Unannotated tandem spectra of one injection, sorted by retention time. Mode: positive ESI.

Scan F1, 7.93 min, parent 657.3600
85.0312 0.080
98.9846 0.287
127.0406 0.162
155.0098 0.110
173.0185 0.193
207.0054 0.289
281.0469 0.204
317.0640 1.000
318.0648 0.175
565.3046 0.121

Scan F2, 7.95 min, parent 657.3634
127.0424 0.107
171.0053 0.142
173.0193 0.107
207.0091 0.191
281.0442 0.364
299.0505 0.095
317.0633 1.000
565.3089 0.270
566.3215 0.092
657.3549 0.107

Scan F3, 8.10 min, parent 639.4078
215.0932 0.029
243.1144 0.016
315.1931 0.014
536.3344 0.016
549.2479 0.045
553.2955 0.018
635.4676 0.015
636.4586 0.029
637.3114 0.017
639.4083 1.000

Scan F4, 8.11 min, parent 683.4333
200.1006 0.024
467.3543 0.024
501.3310 0.024
517.3218 0.021
539.3354 0.023
679.3629 0.021
680.4006 0.028
680.4819 0.025
681.4942 0.026
683.4335 1.000

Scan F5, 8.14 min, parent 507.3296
145.0870 0.197
281.0760 0.054
467.3545 0.215
468.3548 0.071
473.3482 0.173
473.8409 0.045
482.3557 0.109
482.8543 0.055
484.8581 0.058
507.3286 1.000

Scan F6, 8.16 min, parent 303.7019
97.9930 0.075
119.0884 0.062
161.0510 0.084
201.1591 0.069
260.1688 0.142
289.6881 0.062
292.1916 1.000
292.6957 0.285
293.1959 0.114
303.7029 0.084

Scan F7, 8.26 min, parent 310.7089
133.0998 0.083
147.1175 0.097
211.1371 0.092
231.1555 0.109
240.1642 0.634
249.1683 0.223
287.6917 0.122
299.2013 1.000
299.7036 0.286
308.2083 0.377

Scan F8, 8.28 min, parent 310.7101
139.0202 0.079
231.1630 0.085
240.1626 0.229
249.1767 0.158
287.7008 0.077
296.6977 0.085
299.2023 1.000
299.7010 0.344
308.2075 0.302
308.7085 0.084

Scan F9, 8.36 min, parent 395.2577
113.0002 0.102
155.0076 0.109
169.0274 1.000
169.1031 0.141
283.2567 0.077
314.0986 0.079
322.2775 0.107
379.3311 0.081
380.3260 0.074
395.2599 0.295

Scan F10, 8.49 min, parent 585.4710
235.2103 0.167
261.2188 0.196
279.2326 0.599
280.2322 0.172
297.2423 0.801
298.2434 0.285
315.2532 0.390
559.3301 0.186
567.4619 1.000
568.4689 0.207

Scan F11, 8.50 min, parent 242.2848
106.9491 0.085
143.0363 0.099
181.0925 0.085
187.0727 0.085
192.1244 0.095
201.0717 0.071
211.1202 0.092
219.1533 0.044
237.0295 0.078
242.2880 1.000

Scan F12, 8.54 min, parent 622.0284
145.1017 0.057
167.0881 0.058
431.1838 0.055
475.9954 0.061
542.0496 0.055
559.3266 0.104
589.0137 0.061
619.4277 0.136
620.4498 0.096
622.0298 1.000

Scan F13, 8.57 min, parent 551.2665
123.1173 0.069
131.9743 0.060
339.2102 0.067
421.2063 0.064
502.2832 0.061
507.2586 0.057
523.2709 0.137
524.2767 0.073
549.3357 0.063
551.2663 1.000

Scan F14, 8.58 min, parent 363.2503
85.0976 0.090
111.1195 0.095
123.0432 0.092
233.0589 0.078
239.0928 0.274
243.0786 0.092
333.2223 0.078
333.2511 0.084
350.7192 0.076
363.2502 1.000

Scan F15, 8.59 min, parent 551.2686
313.2706 0.304
408.2346 0.094
423.2698 0.111
463.2060 0.109
523.2776 0.258
524.2761 0.098
528.0018 0.111
537.3431 0.100
538.7750 0.121
551.2670 1.000

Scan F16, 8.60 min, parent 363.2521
151.0041 0.102
165.0551 0.074
191.1112 0.082
239.0927 0.116
256.1289 0.099
260.0453 0.071
306.8916 0.088
350.0294 0.082
361.1852 0.076
363.2495 1.000

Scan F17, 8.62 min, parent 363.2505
97.0889 0.103
155.1432 0.125
187.1468 0.162
219.1404 0.111
220.0068 0.103
237.9841 0.096
277.1892 0.118
343.2067 0.103
358.2297 0.125
363.2504 1.000

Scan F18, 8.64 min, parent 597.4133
99.0421 0.477
280.9543 0.049
495.2397 0.048
504.0657 0.060
535.2888 0.053
551.2594 0.054
590.8923 0.057
595.4602 0.187
595.8239 0.052
597.4131 1.000

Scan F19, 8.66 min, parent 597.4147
95.0870 0.038
99.0423 0.206
169.0504 0.031
377.1669 0.035
553.2889 0.057
565.3131 0.034
575.3984 0.032
595.2831 0.038
595.4602 0.092
597.4139 1.000

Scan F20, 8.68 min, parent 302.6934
199.1277 0.126
259.1629 0.082
271.1698 0.095
282.1747 0.078
288.6867 0.085
289.1889 0.099
291.1855 1.000
291.6862 0.311
292.1960 0.070
293.1745 0.094

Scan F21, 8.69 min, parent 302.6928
241.1528 0.129
250.1537 0.079
271.1688 0.098
280.1735 0.137
281.1843 0.088
291.1841 1.000
291.6890 0.333
292.1913 0.145
300.1917 0.140
300.6907 0.068

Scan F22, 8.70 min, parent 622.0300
119.0717 0.057
278.0461 0.062
289.9433 0.072
310.0199 0.072
455.9961 0.065
540.0118 0.102
619.3188 0.084
619.3749 0.087
619.4268 0.246
622.0302 1.000

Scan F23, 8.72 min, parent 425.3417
97.1044 0.168
131.0828 0.209
149.1331 0.350
201.1613 0.332
203.1798 0.168
218.1734 0.191
275.0794 0.241
401.3111 0.218
407.3356 0.282
425.3360 1.000

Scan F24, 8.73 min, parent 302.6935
116.0041 0.098
161.1207 0.065
259.1577 0.105
284.3462 0.073
291.1866 1.000
291.6870 0.347
292.1841 0.084
300.1898 0.140
300.6878 0.065
300.7117 0.068

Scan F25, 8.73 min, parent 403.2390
174.0887 0.159
188.1075 0.313
228.1380 0.281
333.1557 0.086
345.1590 0.105
359.1815 0.086
373.1902 0.134
387.2073 0.087
388.2201 0.109
403.2401 1.000

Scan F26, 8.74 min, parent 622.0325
164.0380 0.071
186.1379 0.063
309.1692 0.060
437.3279 0.061
586.5245 0.060
619.3133 0.061
619.3831 0.139
619.4384 1.000
620.4452 0.250
622.0289 0.873

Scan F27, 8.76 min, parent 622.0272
146.1586 0.041
247.9302 0.038
443.3526 0.052
546.9141 0.040
581.2261 0.052
619.3171 0.046
619.3795 0.100
619.4401 1.000
620.4413 0.284
622.0323 0.634

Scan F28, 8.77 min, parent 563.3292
121.1007 0.130
145.0862 1.000
146.0860 0.102
149.1403 0.149
211.0361 0.130
225.0504 0.143
247.2294 0.111
281.0766 0.168
486.2291 0.102
510.0357 0.117

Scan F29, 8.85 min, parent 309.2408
143.0098 0.117
165.0881 0.125
170.0722 0.117
176.1567 0.164
203.1490 0.125
243.0340 0.114
291.1885 0.146
298.6722 0.214
307.2146 0.125
309.2392 1.000

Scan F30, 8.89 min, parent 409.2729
113.0003 0.158
169.0251 1.000
170.0313 0.069
239.2347 0.081
297.2739 0.081
341.1800 0.058
357.1822 0.045
388.8030 0.047
407.3391 0.058
409.2740 0.191

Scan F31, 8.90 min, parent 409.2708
111.1213 0.069
113.0001 0.353
131.0016 0.078
135.0088 0.080
169.0259 1.000
210.0837 0.092
297.2733 0.143
335.1928 0.172
341.1919 0.069
392.2702 0.113

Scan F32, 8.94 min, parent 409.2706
81.0689 0.078
113.0003 0.435
169.0259 1.000
170.0329 0.124
297.2801 0.137
298.3099 0.080
317.1754 0.133
335.1892 0.184
407.3116 0.071
409.2699 0.215

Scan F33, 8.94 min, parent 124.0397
96.0435 0.086
124.0397 1.000

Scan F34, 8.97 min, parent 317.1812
88.0412 0.134
149.0504 0.139
237.1198 0.198
264.0247 0.187
275.1614 0.128
279.1306 0.193
284.9595 0.134
297.1496 0.225
303.1718 0.177
317.1768 1.000

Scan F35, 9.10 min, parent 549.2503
131.0693 0.067
219.1737 0.078
267.0676 0.043
270.2791 0.069
433.2049 0.086
493.2735 0.050
521.2535 0.183
526.4885 0.057
537.0042 0.081
549.2509 1.000

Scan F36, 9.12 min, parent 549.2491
131.0681 0.164
153.0937 0.057
155.0137 0.070
267.0575 0.085
397.0443 0.081
405.2047 0.069
448.2275 0.065
521.2556 0.238
537.0089 0.094
549.2484 1.000

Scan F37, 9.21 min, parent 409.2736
113.0028 0.160
121.0988 0.164
144.9592 0.172
149.1315 0.210
169.0260 1.000
173.1324 0.156
219.1719 0.269
300.2667 0.160
311.1842 0.147
329.1964 0.210

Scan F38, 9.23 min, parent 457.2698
95.0874 0.103
191.0098 0.127
191.1773 0.087
204.1898 0.146
249.1859 0.085
318.1623 0.089
411.3679 0.192
412.3676 0.164
455.3439 0.099
457.2707 1.000

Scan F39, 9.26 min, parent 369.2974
86.0968 0.055
137.1006 0.065
245.9735 0.055
275.1662 0.093
311.1920 0.110
313.2028 0.063
329.1977 0.118
340.2204 0.068
343.3975 0.058
369.2999 1.000

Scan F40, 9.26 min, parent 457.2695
133.0850 0.069
134.9836 0.102
157.1264 0.073
232.1232 0.069
411.3649 0.085
415.3080 0.060
455.2380 0.079
455.2604 0.076
455.3208 0.059
457.2669 1.000

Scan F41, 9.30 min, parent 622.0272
118.9155 0.047
227.9291 0.046
274.9352 0.091
539.9985 0.082
577.2755 0.052
582.9354 0.090
619.3829 0.052
619.4443 0.128
620.3935 0.065
622.0338 1.000

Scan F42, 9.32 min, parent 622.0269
213.1267 0.089
367.1964 0.091
368.1937 0.087
477.9867 0.078
480.2478 0.078
558.0192 0.080
579.5591 0.082
619.1991 0.082
619.3741 0.130
622.0276 1.000

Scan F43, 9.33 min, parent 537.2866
145.0880 0.164
281.0779 0.077
419.1835 0.037
421.2401 0.075
422.2431 0.054
437.2679 0.082
508.2439 0.042
509.2915 0.098
521.3218 0.042
537.2878 1.000

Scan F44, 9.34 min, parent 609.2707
431.2258 0.070
462.2053 0.073
475.2214 0.094
505.2763 0.068
527.3629 0.070
531.2295 0.089
550.2567 0.070
592.2618 0.101
593.2858 0.098
609.2742 1.000

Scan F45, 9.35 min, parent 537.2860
145.0877 0.293
281.0783 0.071
421.2418 0.092
422.2438 0.078
437.2667 0.066
449.2308 0.051
509.2935 0.154
510.2971 0.131
521.3209 0.075
537.2860 1.000

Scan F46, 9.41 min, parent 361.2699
133.0299 0.068
190.9262 0.068
280.2992 0.101
312.2001 0.054
319.2307 0.082
322.9990 0.054
330.8148 0.061
345.2924 0.061
355.8730 0.061
361.2711 1.000

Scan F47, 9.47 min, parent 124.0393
119.9628 0.116
124.0394 1.000

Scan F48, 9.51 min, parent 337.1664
154.9996 0.219
157.0160 0.216
174.9877 0.288
176.9857 0.192
186.9904 0.156
189.0061 0.721
211.0267 0.210
333.1403 0.156
335.1559 0.192
337.1678 1.000

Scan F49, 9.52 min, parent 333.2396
154.9976 0.085
175.9108 0.088
186.9981 0.088
189.0057 0.109
208.1049 0.088
284.1742 0.097
312.0050 0.085
331.1768 0.082
331.2064 0.100
333.2411 1.000

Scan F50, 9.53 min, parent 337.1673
144.9954 0.117
154.9983 0.103
166.9996 0.093
185.0098 0.117
189.0059 0.136
199.0068 0.107
203.0210 0.098
226.0557 0.133
239.0541 0.183
337.1697 1.000

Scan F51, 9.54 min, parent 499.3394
154.1269 0.015
165.0896 0.018
233.2249 0.017
284.7949 0.016
337.1794 0.020
338.2573 0.015
389.9750 0.019
412.3764 0.016
497.2836 0.036
499.3391 1.000

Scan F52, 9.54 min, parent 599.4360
319.1949 0.147
320.2012 0.057
337.2046 1.000
338.2074 0.155
355.2152 0.153
599.4381 0.120

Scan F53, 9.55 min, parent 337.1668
145.0224 0.184
164.9993 0.188
174.9900 0.281
181.0576 0.194
187.0057 0.216
189.0065 0.481
199.0018 0.203
203.0205 0.234
239.0581 0.266
337.1685 1.000

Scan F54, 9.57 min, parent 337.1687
140.9850 0.210
155.0028 0.115
167.0125 0.117
169.0162 0.119
174.9926 0.117
176.9916 0.130
189.0049 0.130
199.0129 0.137
225.0389 0.189
337.1674 1.000

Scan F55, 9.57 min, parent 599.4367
319.1929 0.125
320.1973 0.031
337.2057 1.000
338.2074 0.294
339.2168 0.030
355.2188 0.107
356.2253 0.036
599.4357 0.143

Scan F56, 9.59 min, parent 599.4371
319.1942 0.214
320.1983 0.042
337.1558 0.022
337.2054 1.000
338.2094 0.197
355.2141 0.162
361.2215 0.021
599.4387 0.135

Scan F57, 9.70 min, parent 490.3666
147.1162 0.086
163.1472 0.103
428.3528 0.171
449.3369 0.730
450.3479 0.095
467.3499 1.000
468.3397 0.222
473.8520 0.094
484.8600 0.154
485.8574 0.090

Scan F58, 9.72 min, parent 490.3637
193.1615 0.108
409.3417 0.149
427.3485 0.141
428.3539 0.237
449.3395 0.832
449.6723 0.104
450.3387 0.227
467.3492 1.000
468.3488 0.159
484.8522 0.125

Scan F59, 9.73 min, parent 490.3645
409.3388 0.075
427.3546 0.304
428.3625 0.145
449.3382 0.833
450.3389 0.181
451.3493 0.082
467.3491 1.000
468.3522 0.376
473.3604 0.073
484.8569 0.149

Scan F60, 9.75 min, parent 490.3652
227.1742 0.133
427.3549 0.293
428.3534 0.359
449.3420 1.000
450.3406 0.488
467.3505 0.984
468.3607 0.281
485.3527 0.172
487.2984 0.164
487.3313 0.156

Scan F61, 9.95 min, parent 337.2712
139.9907 0.054
144.0000 0.063
155.0412 0.052
179.0696 0.074
183.0430 0.054
253.0370 0.076
303.7150 0.063
308.6982 0.056
335.2573 0.492
337.2690 1.000

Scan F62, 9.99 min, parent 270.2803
97.1016 0.103
139.1317 0.079
158.9538 0.058
186.9424 0.079
209.0138 0.066
220.1572 0.087
242.1620 0.106
255.1684 0.069
257.0748 0.061
270.2793 1.000

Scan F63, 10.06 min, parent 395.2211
174.9925 0.513
191.0033 0.192
199.0002 0.308
331.1739 0.286
332.1808 0.237
349.1873 0.460
367.1964 1.000
369.1881 0.362
372.2044 0.799
373.2075 0.250

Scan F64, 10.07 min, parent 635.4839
276.1931 0.038
313.2098 0.043
321.2487 0.037
331.2146 0.178
332.2120 0.045
337.2409 0.097
458.3161 0.029
551.4332 0.096
552.4432 0.047
635.4872 1.000

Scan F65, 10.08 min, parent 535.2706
405.2064 0.032
419.2199 0.042
433.1999 0.042
434.2493 0.039
435.2511 0.041
437.2710 0.031
447.2182 0.156
507.2692 0.035
533.2578 0.045
535.2701 1.000

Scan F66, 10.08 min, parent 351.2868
88.0759 0.096
99.0605 0.080
121.0969 0.099
163.1440 0.112
174.9137 0.105
179.1196 0.073
180.1489 0.096
331.2994 0.099
349.2788 0.230
351.2855 1.000

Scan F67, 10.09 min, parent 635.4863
281.0338 0.040
313.1953 0.045
321.2381 0.037
331.2122 0.282
337.2304 0.214
349.2229 0.036
379.2485 0.097
633.3382 0.047
633.4689 0.050
635.4853 1.000

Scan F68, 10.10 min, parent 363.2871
97.1002 0.098
166.0921 0.094
183.1311 0.105
194.0945 0.150
307.1962 0.117
308.2649 0.098
339.1664 0.109
360.7852 0.124
361.2766 0.124
363.2859 1.000

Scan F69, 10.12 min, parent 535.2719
419.2234 0.052
433.2048 0.033
434.2484 0.034
435.2562 0.045
447.2168 0.105
448.2225 0.044
449.2306 0.036
507.2747 0.077
533.2593 0.035
535.2707 1.000

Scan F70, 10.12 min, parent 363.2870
201.0560 0.049
209.1528 0.049
217.0222 0.051
273.1825 0.067
304.7029 0.077
317.1780 0.051
328.9038 0.053
361.2380 0.057
361.2809 0.115
363.2876 1.000

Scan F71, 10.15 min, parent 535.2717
405.2065 0.037
435.2207 0.034
435.2548 0.053
436.2591 0.030
437.2716 0.034
447.2169 0.056
449.2356 0.048
507.2749 0.072
509.2872 0.029
535.2699 1.000

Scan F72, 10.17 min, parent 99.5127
79.0231 0.198
97.0105 1.000
97.0286 0.302
98.0076 0.519

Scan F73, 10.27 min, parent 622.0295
117.0932 0.076
146.1113 0.091
175.1373 0.100
354.2355 0.080
357.1895 0.155
393.9666 0.089
619.3553 0.170
619.4134 0.180
619.9097 0.095
622.0247 1.000

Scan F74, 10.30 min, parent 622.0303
175.1353 0.104
185.0101 0.082
233.1871 0.082
339.2215 0.100
477.9550 0.098
540.0093 0.086
557.7184 0.084
580.6952 0.104
619.3779 0.179
622.0308 1.000

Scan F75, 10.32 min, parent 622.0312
102.1004 0.094
149.1659 0.125
175.1342 0.136
203.0385 0.114
303.1816 0.099
321.2101 0.085
412.1444 0.105
426.2110 0.105
620.3677 0.125
622.0302 1.000

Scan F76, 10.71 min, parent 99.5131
88.0048 1.000
88.0249 0.275
97.0103 0.978
98.0091 0.352

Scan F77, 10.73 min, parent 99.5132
88.0038 0.246
98.0103 0.507
99.5131 1.000

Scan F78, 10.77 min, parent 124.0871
115.9645 0.089
124.0878 1.000

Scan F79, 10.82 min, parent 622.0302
110.0635 0.116
176.1281 0.081
393.9658 0.116
397.3828 0.072
417.3740 0.081
459.0589 0.072
477.9863 0.096
497.0105 0.074
619.3573 0.116
622.0280 1.000

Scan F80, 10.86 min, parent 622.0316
108.0851 0.068
175.1282 0.060
204.0876 0.103
367.3210 0.055
397.3820 0.154
399.4045 0.062
540.0038 0.113
619.3179 0.073
619.3706 0.261
622.0292 1.000

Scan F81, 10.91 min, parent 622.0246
101.1058 0.091
241.9667 0.096
271.2508 0.070
331.9493 0.070
352.9520 0.074
475.9941 0.094
540.0090 0.081
619.3746 0.249
619.4631 0.121
622.0272 1.000

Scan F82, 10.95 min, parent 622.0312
147.1217 0.082
227.9198 0.078
293.1538 0.061
477.9905 0.082
540.0131 0.068
573.3495 0.070
619.3658 0.197
619.4255 0.092
620.3737 0.068
622.0264 1.000

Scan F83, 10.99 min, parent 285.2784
85.1037 0.148
97.1026 0.113
209.1906 0.097
228.8931 0.119
233.9028 0.127
251.9077 0.086
261.8933 0.278
279.9074 0.307
281.8944 0.105
285.2757 1.000

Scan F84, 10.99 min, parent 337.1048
120.9528 0.088
125.0239 0.100
231.1044 0.124
298.3033 0.092
303.7044 0.092
304.8152 0.092
308.9022 0.100
313.2528 0.088
335.2184 0.151
337.1049 1.000

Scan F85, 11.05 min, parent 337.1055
157.1251 0.098
173.0119 0.107
189.0031 0.098
189.1571 0.102
280.1551 0.102
298.3138 1.000
299.3123 0.409
300.7989 0.098
335.1188 0.107
337.1049 0.298

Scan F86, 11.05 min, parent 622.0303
168.0690 0.067
243.9428 0.056
289.9482 0.066
485.2580 0.064
558.0128 0.070
604.3663 0.087
618.4805 0.210
619.3829 0.271
620.3591 0.113
622.0281 1.000

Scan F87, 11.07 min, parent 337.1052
115.9618 0.116
123.1157 0.085
256.2626 0.085
268.1045 0.134
298.2339 0.092
298.2779 0.158
298.3099 1.000
299.3147 0.204
335.2573 0.116
337.1024 0.334

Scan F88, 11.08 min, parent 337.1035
167.0017 0.098
185.8717 0.148
207.1354 0.102
248.8852 0.105
291.2229 0.086
297.0585 0.098
298.3111 1.000
299.3119 0.223
322.8339 0.109
337.1021 0.375

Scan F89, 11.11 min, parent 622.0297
87.0434 0.181
175.1290 0.126
204.1545 0.130
233.1798 0.099
376.7274 0.063
455.9946 0.095
532.7778 0.063
578.6967 0.065
619.3638 0.145
622.0313 1.000

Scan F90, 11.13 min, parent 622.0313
87.0432 0.462
99.0846 0.120
160.1202 0.101
175.1366 0.109
228.9265 0.095
278.2129 0.111
393.9724 0.101
455.9999 0.101
619.3597 0.264
622.0234 1.000

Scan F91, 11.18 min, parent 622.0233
87.0440 0.205
117.0948 0.108
186.9890 0.070
243.9391 0.091
331.9549 0.087
540.0073 0.096
619.3544 0.073
619.4234 0.093
620.5179 0.073
622.0245 1.000

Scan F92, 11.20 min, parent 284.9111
116.9706 0.495
233.8973 0.486
238.8863 0.423
243.8804 0.306
251.9073 0.630
256.8825 0.306
261.9003 1.000
262.8939 0.405
279.9013 0.531
281.8974 0.342

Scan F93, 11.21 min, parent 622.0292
87.0454 0.146
271.7974 0.065
393.9773 0.089
427.2757 0.099
487.3503 0.065
540.0024 0.065
559.1221 0.083
619.3785 0.168
620.3728 0.083
622.0294 1.000

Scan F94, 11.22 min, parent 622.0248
87.0427 0.184
188.0724 0.101
233.1777 0.123
284.8144 0.134
415.9727 0.191
559.0242 0.126
588.5476 0.108
619.3543 0.148
619.4356 0.141
622.0231 1.000

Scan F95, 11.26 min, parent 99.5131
84.0708 0.623
92.9493 0.290
97.0106 0.884
98.0087 1.000

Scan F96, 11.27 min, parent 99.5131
74.9358 0.124
88.0050 0.683
97.0113 1.000
98.0097 0.166

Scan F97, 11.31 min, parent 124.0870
115.9634 0.051
124.0870 1.000

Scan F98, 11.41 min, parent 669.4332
87.0437 0.061
145.0869 0.024
203.1102 0.022
258.1604 0.043
646.9368 0.027
666.4567 0.024
666.9518 0.254
667.3997 0.051
667.4571 0.198
669.4297 1.000

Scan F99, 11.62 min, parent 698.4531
87.0449 0.063
184.0785 0.026
184.8843 0.044
229.1473 0.042
299.1466 0.028
417.2422 0.026
675.4405 0.063
695.9681 0.214
696.4769 0.187
698.4510 1.000

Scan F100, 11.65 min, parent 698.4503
87.0434 0.143
203.1287 0.032
233.1804 0.023
258.1743 0.027
675.4462 0.068
675.9841 0.041
676.4332 0.025
695.9775 0.202
696.4797 0.159
698.4531 1.000

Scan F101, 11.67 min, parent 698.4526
87.0442 0.128
203.1316 0.035
233.1843 0.027
258.1676 0.040
286.2536 0.026
423.6898 0.027
554.5443 0.038
695.9703 0.232
696.4740 0.212
698.4523 1.000

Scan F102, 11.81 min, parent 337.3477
80.9454 0.082
85.0995 0.114
162.9020 0.067
175.1168 0.090
177.0371 0.070
181.9692 0.093
321.1981 0.076
321.2968 0.117
327.0879 0.073
337.3460 1.000

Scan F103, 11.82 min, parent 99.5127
88.0057 0.405
88.5065 0.286
97.0098 1.000
99.5117 0.929

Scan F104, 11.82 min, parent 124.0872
116.9722 0.067
124.0874 1.000

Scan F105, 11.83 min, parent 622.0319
121.1044 0.152
274.9342 0.087
291.7142 0.087
477.9795 0.105
515.3068 0.105
540.0095 0.159
616.7963 0.085
619.3612 0.309
620.3759 0.177
622.0301 1.000

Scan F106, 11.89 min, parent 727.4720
81.0330 0.030
87.0451 0.119
704.4750 0.034
724.8096 0.061
724.9897 0.247
725.1530 0.034
725.2662 0.031
725.4897 0.267
725.8049 0.034
727.4715 1.000

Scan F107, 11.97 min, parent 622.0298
99.0714 0.096
290.9279 0.094
336.9491 0.150
539.9825 0.121
582.6426 0.102
585.4886 0.096
619.3683 0.255
619.4976 0.260
620.3774 0.115
622.0292 1.000

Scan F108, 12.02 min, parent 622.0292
175.1391 0.073
238.8991 0.067
382.7562 0.077
401.0731 0.077
413.9302 0.092
573.3755 0.071
574.3527 0.075
619.3744 0.455
620.3679 0.088
622.0278 1.000

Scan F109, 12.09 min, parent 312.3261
191.0317 0.963
215.0636 1.000
267.1372 0.889
275.2732 0.778
310.3145 0.518

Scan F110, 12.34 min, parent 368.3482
147.0656 0.133
160.9771 0.094
185.8874 0.099
233.2225 0.094
282.3073 0.185
284.8148 0.146
285.2567 0.099
326.3350 0.103
366.1341 0.103
368.3499 1.000

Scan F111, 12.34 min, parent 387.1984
118.8920 0.214
230.8853 0.118
252.9048 0.135
275.9405 0.114
286.7972 0.148
369.2069 0.109
385.2202 0.306
385.2560 0.559
385.3499 0.192
387.1972 1.000

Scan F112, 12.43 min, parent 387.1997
184.8960 0.157
254.2468 0.116
307.6960 0.108
328.2659 0.096
339.3317 0.096
341.2043 0.116
364.8006 0.096
385.2495 0.253
385.2893 0.100
387.1987 1.000

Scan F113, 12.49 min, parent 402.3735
119.0491 0.066
132.0822 0.095
185.8881 0.069
190.9075 0.168
300.9551 0.099
319.8044 0.073
344.2162 0.120
382.9510 0.066
400.3092 0.266
402.3718 1.000

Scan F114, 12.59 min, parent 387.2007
80.9463 0.111
115.9607 0.095
292.8022 0.088
341.1928 0.191
367.2547 0.101
385.1464 0.144
385.2199 0.106
385.2528 0.348
385.2915 0.090
387.1987 1.000

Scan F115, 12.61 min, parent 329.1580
90.9776 0.162
190.9017 0.148
209.1504 0.148
223.8982 0.129
235.8928 0.124
236.0389 0.148
239.8809 0.176
261.8938 0.143
281.8973 0.200
329.1574 1.000

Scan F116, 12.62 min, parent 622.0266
247.9313 0.106
289.9370 0.078
327.7188 0.083
456.0801 0.091
573.3637 0.144
618.4043 0.093
618.5038 0.081
619.3743 0.371
620.3723 0.481
622.0277 1.000

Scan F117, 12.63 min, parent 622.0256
203.9332 0.072
478.0087 0.083
515.3233 0.110
557.9955 0.072
573.3567 0.082
619.2271 0.076
619.2534 0.080
619.3620 0.609
620.3746 0.108
622.0273 1.000

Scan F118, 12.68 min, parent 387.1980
80.9509 0.134
83.0911 0.142
161.0256 0.123
228.8825 0.107
268.8965 0.157
341.1889 0.253
348.7367 0.100
385.2560 0.517
385.3067 0.096
387.1949 1.000

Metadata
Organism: Mus musculus
Mass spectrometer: Bruker impact HD (Q-TOF)
Preparation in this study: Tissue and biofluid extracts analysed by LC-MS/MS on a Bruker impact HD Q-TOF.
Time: embryonic day 17.5
Treatment: poly(I:C) (maternal immune stimulation)
Title: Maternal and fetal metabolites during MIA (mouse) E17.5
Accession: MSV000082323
